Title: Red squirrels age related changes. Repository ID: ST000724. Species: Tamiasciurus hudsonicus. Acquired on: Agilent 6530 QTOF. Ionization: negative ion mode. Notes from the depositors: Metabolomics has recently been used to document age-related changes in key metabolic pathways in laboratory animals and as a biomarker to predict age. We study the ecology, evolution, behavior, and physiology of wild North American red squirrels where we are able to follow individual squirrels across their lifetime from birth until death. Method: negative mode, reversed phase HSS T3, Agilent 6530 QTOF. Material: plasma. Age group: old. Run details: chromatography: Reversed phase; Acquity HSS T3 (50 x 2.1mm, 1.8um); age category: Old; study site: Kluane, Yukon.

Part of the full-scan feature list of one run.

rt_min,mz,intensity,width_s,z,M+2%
23.92,159.946,1.8e3,40,-,-
23.92,160.842,1.7e3,18,-,-
23.92,325.307,1.7e3,3,-,-
23.93,173.926,9.1e3,12,-,-
23.93,305.179,8.1e3,3,1,-
23.93,591.395,3.7e3,4,1,22
23.93,205.840,3.1e3,4,-,-
23.93,102.945,1.9e3,4,-,-
23.93,984.518,1.9e3,4,1,-
23.93,916.532,4.4e3,3,1,23
23.93,838.516,3.1e3,4,1,55
23.93,132.868,2.6e3,87,-,-
23.93,376.927,1.9e3,17,-,-
23.94,362.946,5.8e3,8,1,-
23.94,348.947,3.3e3,4,-,-
23.94,134.865,2.6e3,24,-,-
23.94,842.519,2.5e3,4,1,-
23.94,734.539,1.9e3,3,1,-
23.95,203.972,3.2e3,10,-,-
23.95,764.508,2.2e3,3,1,40
23.95,854.519,1.9e3,3,1,-
23.96,786.531,8.3e3,4,1,-
23.96,173.957,6.2e3,16,-,-
23.96,744.560,5.4e3,4,1,-
23.97,744.564,4.5e3,6,1,-
23.98,910.493,2.2e3,7,1,28
23.99,736.495,8.3e3,3,-,-
23.99,954.502,2.4e3,7,1,-
24.01,960.520,6.6e3,7,1,21
24.01,882.504,5.1e3,7,-,-
24.02,950.489,2.4e3,8,-,-
24.02,884.505,2.4e3,6,-,-
24.04,898.560,2.6e3,4,1,31
24.04,136.895,1.8e3,5,-,-
24.04,134.891,1.7e3,10,-,-
24.04,428.187,1.7e3,4,-,-
24.07,806.531,2.4e3,6,-,-
24.08,659.512,7.4e3,3,1,-
24.08,580.493,2.4e3,4,1,-
24.08,807.525,2.1e3,5,1,-
24.08,501.452,3.6e3,4,1,-
24.08,836.542,2.5e3,5,1,-
24.08,687.542,1.8e3,4,1,-
24.09,833.517,8.7e3,9,1,21
24.09,720.518,3.2e3,3,1,-
24.09,877.527,2.9e3,5,1,-
24.11,883.539,6.4e3,6,1,56
24.11,805.527,5.1e3,6,-,-
24.12,942.542,2.2e3,4,1,28
24.12,873.512,2.1e3,7,-,-
24.12,951.525,1.9e3,6,1,-
24.12,864.534,1.7e3,5,1,56
24.13,163.898,2.8e3,4,-,-
24.13,880.535,1.9e3,3,1,-
24.14,812.545,1.1e4,4,1,23
24.14,362.945,2.8e3,5,-,-
24.14,590.491,2.2e3,3,1,41
24.14,119.908,2.1e3,4,-,-
24.15,600.522,7.4e3,4,1,-
24.15,986.536,4.1e3,3,1,17
24.15,710.595,4.1e3,4,1,-
24.15,908.523,2.8e3,3,1,50
24.15,980.513,1.6e3,4,1,-
24.16,936.514,2.1e3,5,1,33
24.17,788.975,9.3e3,23,1,5
24.17,778.517,1.8e3,3,1,52
24.18,491.360,8.9e3,9,1,18
24.19,568.495,3.2e3,3,1,-
24.19,489.256,2.6e3,3,1,-
24.19,786.510,1.9e3,9,1,-
24.20,407.315,9.0e3,4,1,-
24.20,468.255,6.4e3,4,1,-
24.20,487.260,6.4e3,4,-,-
24.20,781.585,2.3e3,3,-,-
24.23,720.497,4.9e3,4,1,-
24.23,721.498,2.1e3,5,-,-
24.23,886.511,2.1e3,4,-,-
24.24,773.579,6.6e3,5,1,15
24.25,868.534,1.1e4,8,1,14
24.26,163.898,2.5e3,6,-,-
24.26,134.867,2.4e3,7,-,-
24.26,936.519,2.1e3,4,1,-
24.27,173.958,5.3e3,9,-,-
24.27,231.932,3.7e3,10,-,-
24.27,858.514,2.1e3,16,1,45
24.27,838.560,1.9e3,5,1,-
24.28,365.342,6.0e3,4,1,-
24.28,218.954,3.4e3,10,-,-
24.28,595.291,3.3e3,8,1,-
24.28,362.946,2.8e3,7,1,13
24.28,538.297,2.2e3,3,1,-
24.28,203.972,2.1e3,10,-,-
24.28,119.908,1.8e3,6,-,-
24.28,776.546,5.0e3,4,1,19
24.28,962.535,3.7e3,9,1,19
24.28,433.330,2.0e3,4,-,-
24.28,956.520,1.8e3,10,-,-
24.28,348.950,1.7e3,8,-,-
24.29,884.524,3.3e3,9,-,-
24.30,159.947,1.7e3,7,-,-
24.31,814.561,6.2e3,8,1,-
24.31,477.304,1.9e3,23,-,-
24.33,900.574,1.7e3,7,1,-
24.34,840.535,7.4e3,4,1,54
24.35,918.549,7.4e3,4,1,-
24.35,698.912,1.8e3,14,-,-
24.36,761.582,7.5e3,4,-,-
24.36,944.563,2.0e3,4,1,-
24.36,866.552,1.7e3,4,1,-
24.38,770.514,6.2e3,5,1,-
24.39,912.508,2.1e3,11,1,-
24.40,555.444,1.8e3,6,1,-
24.42,708.498,4.6e3,4,1,-
24.42,102.937,1.6e3,8,-,-
24.45,772.531,3.0e3,3,-,-
24.48,507.274,2.3e3,8,1,-
24.48,467.307,1.6e3,14,-,-
24.49,572.482,6.2e3,4,1,37
24.49,726.510,4.5e3,4,1,21
24.50,860.525,2.0e3,4,-,-
24.51,439.416,2.6e3,4,1,-
24.51,938.529,2.6e3,6,1,28
24.52,836.581,3.8e3,4,1,20
24.53,173.928,8.4e3,30,-,-
24.53,174.954,4.1e3,36,-,-
24.53,231.931,2.5e3,11,-,-
24.53,710.514,2.4e3,5,1,19
24.53,842.547,1.1e4,4,1,47
24.53,920.564,8.9e3,4,1,18
24.53,353.343,2.9e3,4,1,-
24.55,776.530,2.1e3,5,1,-
24.56,790.556,4.4e3,4,-,-
24.57,147.926,1.7e3,12,-,-
24.57,752.640,1.6e3,4,1,-
24.58,767.532,2.7e3,5,-,-
24.58,786.566,1.9e3,4,1,-
24.58,725.533,1.8e3,5,-,-
24.60,698.512,5.8e3,5,1,11
24.62,808.512,3.2e3,5,-,-
24.63,964.550,2.5e3,5,1,25
24.63,558.302,1.9e3,4,1,-
24.64,864.574,3.0e3,5,1,26
24.67,608.525,6.4e3,5,1,13
24.67,920.564,4.3e3,5,1,-
24.67,473.399,3.2e3,4,1,-
24.67,526.276,2.9e3,2,1,-
24.68,687.545,5.2e3,3,1,-
24.68,128.950,3.8e3,6,-,-
24.68,815.545,2.5e3,6,-,-
24.68,194.924,2.1e3,5,-,-
24.68,911.566,2.1e3,7,-,-
24.68,362.237,2.1e3,5,-,-
24.68,391.289,1.9e3,10,1,-
24.68,598.499,1.8e3,4,-,-
24.68,513.283,1.7e3,6,-,-
24.68,386.237,7.7e3,5,1,8
24.68,861.550,7.3e3,5,1,24
24.68,179.056,5.6e3,5,-,-
24.68,452.279,4.6e3,5,1,-
24.68,808.523,4.4e3,5,-,-
24.68,339.200,4.2e3,7,1,-
24.68,487.288,2.8e3,5,-,-
24.68,221.946,2.8e3,6,-,-
24.68,744.551,2.5e3,6,1,-
24.68,323.220,2.4e3,5,-,-
24.68,351.250,2.3e3,5,-,-
24.68,755.545,2.3e3,5,1,-
24.68,800.553,2.2e3,4,1,-
24.68,507.272,2.2e3,6,1,-
24.68,279.232,2.1e3,5,-,-
24.68,789.554,2.0e3,5,-,-
24.68,835.545,1.8e3,6,-,-
24.68,716.532,1.7e3,5,1,-
24.68,403.166,1.7e3,5,-,-
24.69,485.273,1.1e4,3,-,-
24.69,734.514,1.0e4,3,1,-
24.69,885.549,1.0e4,5,1,-
24.69,833.522,9.2e3,5,1,-
24.69,842.558,8.6e3,3,-,-
24.69,625.446,7.9e3,3,1,-
24.69,486.279,7.2e3,4,-,-
24.69,736.526,5.9e3,4,1,49
24.69,483.274,5.7e3,5,1,-
24.69,134.892,5.3e3,5,1,53
24.69,192.928,4.7e3,5,-,-
24.69,621.305,3.8e3,4,1,-
24.69,859.534,3.6e3,5,1,-
24.69,447.253,3.4e3,4,-,-
24.69,478.295,3.4e3,5,1,27
24.69,255.233,3.3e3,4,1,-
24.69,110.976,3.2e3,4,-,-
24.69,857.525,3.0e3,4,-,-
24.69,705.391,3.0e3,3,1,58
24.69,225.061,2.9e3,6,-,-
24.69,845.548,2.8e3,4,-,-
24.69,283.264,2.7e3,3,-,-
24.69,148.929,2.2e3,5,-,-
24.69,798.588,2.1e3,4,1,-
24.69,530.274,1.9e3,5,-,-
24.69,739.508,1.9e3,3,-,-
24.69,714.515,1.8e3,5,-,-
24.70,812.578,7.6e3,5,1,-
24.70,768.551,5.8e3,3,1,25
24.70,832.528,5.7e3,3,-,-
24.70,647.446,5.0e3,4,1,54
24.70,760.527,3.8e3,4,1,48
24.70,858.517,2.7e3,3,-,-
24.70,868.566,2.4e3,5,1,-
24.70,142.928,2.0e3,7,-,-
24.71,870.453,6.3e3,3,1,62
24.71,119.036,6.2e3,7,-,-
24.71,562.297,3.9e3,5,1,15
24.71,793.542,2.9e3,4,-,-
24.71,488.280,2.8e3,6,-,-
24.71,906.597,2.8e3,5,1,-
24.71,763.565,1.8e3,4,-,-
24.72,574.497,8.9e3,4,1,43
24.72,98.939,3.5e3,6,-,-
24.72,504.250,3.5e3,6,1,47
24.72,566.248,2.3e3,5,-,-
24.72,552.268,1.9e3,6,1,-
24.72,691.536,1.9e3,6,1,26
24.73,512.282,3.7e3,6,-,-
24.73,908.569,3.2e3,4,1,32
24.73,836.572,2.1e3,9,1,33
24.73,738.624,9.5e3,4,1,-
24.73,118.925,1.7e3,11,-,-
24.74,628.553,3.1e3,5,1,-
24.74,786.562,1.8e3,5,1,-
24.75,846.553,3.8e3,5,1,23
24.76,922.580,4.1e3,4,1,21
24.76,134.865,2.4e3,20,-,-
24.77,884.557,6.5e3,3,-,-
24.77,806.551,4.7e3,4,1,-
24.77,159.948,1.9e3,4,-,-
24.79,728.525,1.2e4,4,1,-
24.81,710.512,3.2e3,4,1,-
24.82,736.528,4.5e3,4,1,-
24.82,596.526,3.8e3,5,1,10
24.82,914.522,2.5e3,19,1,25
24.83,712.528,3.6e3,6,1,-
24.83,812.581,9.1e3,4,1,19
24.84,836.581,1.7e3,6,-,-
24.85,802.585,2.5e3,5,1,-
24.86,760.529,5.9e3,5,1,-
24.86,801.610,4.0e3,4,-,-
24.87,862.576,2.6e3,4,1,-
24.88,173.929,9.4e3,11,-,-
24.88,788.581,6.7e3,5,1,-
24.88,789.582,3.0e3,4,-,-
24.89,890.524,3.1e3,6,1,-
24.90,700.529,9.4e3,4,1,11
24.90,863.559,1.8e3,5,-,-
24.91,515.288,2.5e3,4,1,40
24.92,496.286,6.1e3,5,-,-
24.92,435.345,6.1e3,4,1,-
24.93,940.548,3.2e3,7,1,19
24.93,934.534,1.7e3,6,1,-
24.93,540.312,4.3e3,4,1,15
24.93,824.580,1.8e3,5,1,67
24.94,231.931,3.3e3,13,-,-
24.95,119.908,2.7e3,8,-,-
24.95,203.972,2.1e3,9,1,-
24.96,736.528,7.8e3,5,1,-
24.96,362.946,2.6e3,8,-,-
24.97,906.584,4.4e3,5,1,-
24.97,163.898,3.1e3,8,-,-
24.97,936.549,1.8e3,5,1,57
24.98,173.927,1.0e4,16,-,-
24.98,964.542,1.9e3,5,1,-
24.98,946.580,9.0e3,5,1,23
24.98,868.565,6.8e3,4,1,48
25.00,836.581,2.4e3,4,-,-
25.00,134.891,2.0e3,13,-,-
25.01,789.611,3.1e3,4,-,-
25.02,814.596,8.8e3,4,1,22
25.02,898.579,5.8e3,3,1,28
25.02,842.591,4.2e3,12,1,-
25.02,866.592,2.3e3,4,1,-
25.02,159.947,2.0e3,16,-,-
25.02,882.591,2.0e3,4,-,-
25.03,990.565,1.7e3,2,1,-
25.03,912.559,1.7e3,4,1,-
25.03,922.579,9.9e3,4,1,18
25.03,833.582,1.7e3,4,-,-
25.04,712.528,3.5e3,4,1,15
25.05,649.460,4.0e3,5,1,48
25.05,903.598,2.0e3,4,1,35
25.06,774.544,1.1e4,4,1,-
25.06,780.556,2.0e3,5,1,-
25.06,941.540,1.9e3,6,1,15
25.07,754.544,1.9e3,4,1,-
25.09,754.539,1.8e3,5,1,-
25.10,752.631,1.6e3,4,1,-
25.11,559.473,2.7e3,5,1,-
25.11,770.561,2.3e3,4,-,-
25.12,738.542,9.9e3,6,1,17
25.13,762.544,8.2e3,4,1,18
25.15,712.529,4.7e3,5,1,-
25.16,890.484,1.8e3,3,1,-
25.17,714.543,6.4e3,4,1,-
25.17,859.536,4.1e3,21,1,-
25.17,752.554,2.0e3,5,-,-
25.18,810.528,2.9e3,5,1,-
25.18,780.556,2.0e3,4,1,-
25.20,916.540,3.6e3,12,1,27
25.20,147.927,1.9e3,10,-,-
25.21,600.513,3.8e3,5,1,38
25.21,842.589,2.7e3,5,1,-
25.21,792.535,2.1e3,3,1,-
25.22,845.579,1.7e3,4,-,-
25.23,922.580,2.7e3,7,1,-
25.23,960.548,1.7e3,10,1,23
25.23,826.590,1.6e3,6,1,-
25.23,880.608,1.1e4,5,1,28
25.23,948.591,1.8e3,6,1,31
25.23,764.578,1.7e3,5,1,-
25.23,134.865,1.7e3,10,-,-
25.24,966.565,3.7e3,9,1,24
25.25,828.576,1.6e3,20,1,-
25.26,889.560,2.0e3,13,-,-
25.27,129.936,1.1e4,44,-,-
25.27,159.947,2.3e3,56,-,-
25.28,174.954,4.5e3,13,-,-
25.28,808.564,2.4e3,5,1,57
25.28,802.589,1.9e3,4,1,-
25.28,231.931,3.5e3,57,-,-
25.28,700.528,1.6e3,5,1,-
25.29,203.972,2.5e3,59,-,-
25.30,886.575,3.3e3,6,-,-
25.31,362.946,3.1e3,14,-,-
25.31,467.447,1.8e3,5,1,-
25.32,115.956,1.8e3,23,-,-
25.32,348.948,1.6e3,7,-,-
25.33,864.610,3.6e3,6,1,18
25.33,882.588,3.1e3,5,-,-
25.33,862.586,3.6e3,3,1,-
25.33,804.570,2.8e3,4,1,-
25.33,806.584,1.9e3,6,-,-
25.34,136.893,2.1e3,20,-,-
25.34,883.574,1.7e3,7,-,-
25.34,784.508,1.7e3,5,1,41
25.35,936.591,1.7e3,5,1,-
25.36,794.535,5.7e3,5,1,-
25.36,859.556,3.5e3,2,-,-
25.36,840.611,3.1e3,11,1,-
25.36,102.945,2.0e3,4,-,-
25.36,153.869,1.8e3,8,-,-
25.37,868.608,7.0e3,5,1,-
25.38,348.955,1.7e3,3,-,-
25.38,790.597,9.2e3,5,1,-
25.39,780.566,1.8e3,5,1,58
25.40,914.567,2.5e3,12,-,-
25.40,685.505,2.0e3,4,1,-
25.42,803.628,8.2e3,5,1,-
25.43,102.939,2.4e3,11,-,-
25.43,883.598,2.0e3,5,-,-
25.44,948.594,5.6e3,5,1,22
25.44,870.582,4.7e3,5,1,62
25.45,838.596,6.3e3,6,1,-
25.45,636.557,4.4e3,4,1,-
25.45,769.558,2.7e3,8,1,-
25.46,792.555,8.9e3,4,1,23
25.47,860.556,2.3e3,15,-,-
25.48,661.505,3.7e3,5,1,14
25.48,651.477,4.2e3,6,1,44
25.48,943.556,2.3e3,12,1,-
25.49,846.582,1.0e4,11,1,48
25.49,818.534,5.9e3,6,1,23
25.49,768.555,5.4e3,8,-,-
25.49,859.584,4.3e3,9,-,-
25.50,850.471,1.6e3,5,1,-
25.52,868.608,1.1e4,6,1,27
25.52,942.554,3.7e3,12,-,-
25.52,992.579,3.3e3,13,1,33
25.53,131.046,1.8e3,8,-,-
25.53,806.591,9.6e3,6,1,-
25.53,864.608,2.6e3,7,1,-
25.53,936.592,2.4e3,6,1,-
25.53,874.578,2.3e3,7,1,31
25.54,796.565,1.7e3,10,1,46
25.55,339.200,6.0e3,53,-,-
25.55,814.598,2.3e3,6,1,-
25.55,597.304,2.1e3,12,-,-
25.57,656.584,3.3e3,5,1,-
25.57,646.554,3.3e3,5,1,42
25.58,794.535,3.2e3,5,1,-
25.58,742.530,3.0e3,5,1,26
25.59,912.591,6.4e3,6,1,34
25.59,834.578,4.8e3,6,1,44
25.59,980.578,2.4e3,6,1,42
25.60,902.562,2.0e3,6,1,-
25.60,930.546,1.9e3,6,1,-
25.61,173.958,4.9e3,7,-,-
25.62,205.840,1.6e3,5,-,-
25.63,898.577,2.5e3,5,1,-
25.64,165.895,3.2e3,84,-,-
25.64,651.475,3.0e3,7,-,-
25.64,976.585,2.4e3,4,1,-
25.64,102.935,2.0e3,7,-,-
